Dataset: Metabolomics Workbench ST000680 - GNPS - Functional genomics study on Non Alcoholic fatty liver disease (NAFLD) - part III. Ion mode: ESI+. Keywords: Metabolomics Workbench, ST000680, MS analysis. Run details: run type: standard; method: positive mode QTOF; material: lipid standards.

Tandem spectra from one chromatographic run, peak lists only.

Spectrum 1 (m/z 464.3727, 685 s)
464.373 / 100
447.118 / 8
431.106 / 3
429.103 / 3
343.024 / 8
341.021 / 2
302.139 / 2
149.020 / 2
74.097 / 48

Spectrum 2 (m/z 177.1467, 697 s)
177.144 / 82
159.032 / 13
149.025 / 32
134.100 / 7
119.025 / 15
101.096 / 26
98.975 / 38
59.051 / 100
54.986 / 5

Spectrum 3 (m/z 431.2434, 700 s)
431.250 / 100
413.955 / 6
378.915 / 26
371.163 / 16
371.025 / 8
326.973 / 13
326.913 / 8
301.140 / 5
226.996 / 42
153.061 / 2
102.125 / 3

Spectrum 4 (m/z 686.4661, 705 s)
391.284 / 100
279.159 / 28
205.085 / 7
167.032 / 5
149.023 / 22

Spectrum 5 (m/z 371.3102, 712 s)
371.315 / 100
355.219 / 3
355.067 / 6
310.950 / 3
288.947 / 5
268.988 / 5
268.972 / 6
267.007 / 3
259.195 / 26
244.986 / 5
241.174 / 7
147.063 / 15
129.054 / 47
111.044 / 19
101.058 / 7
88.112 / 5
83.045 / 3
59.063 / 23

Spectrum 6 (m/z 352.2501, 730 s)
352.248 / 63
74.098 / 100

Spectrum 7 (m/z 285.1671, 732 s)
285.166 / 100
268.198 / 1
267.228 / 1
229.104 / 11
226.996 / 36
225.047 / 4
202.974 / 1
184.096 / 1
181.014 / 10
165.005 / 4
155.031 / 20
142.086 / 4
89.112 / 1

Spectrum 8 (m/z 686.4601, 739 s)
408.314 / 4
391.283 / 100
279.158 / 30
261.145 / 5
205.086 / 7
167.032 / 7
149.023 / 26

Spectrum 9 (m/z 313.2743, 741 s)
313.273 / 21
296.222 / 3
296.192 / 6
269.035 / 10
239.073 / 6
226.988 / 4
205.084 / 29
187.028 / 6
149.022 / 100
105.027 / 5
91.055 / 77
65.040 / 4

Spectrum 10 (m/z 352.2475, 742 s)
352.248 / 61
74.098 / 100
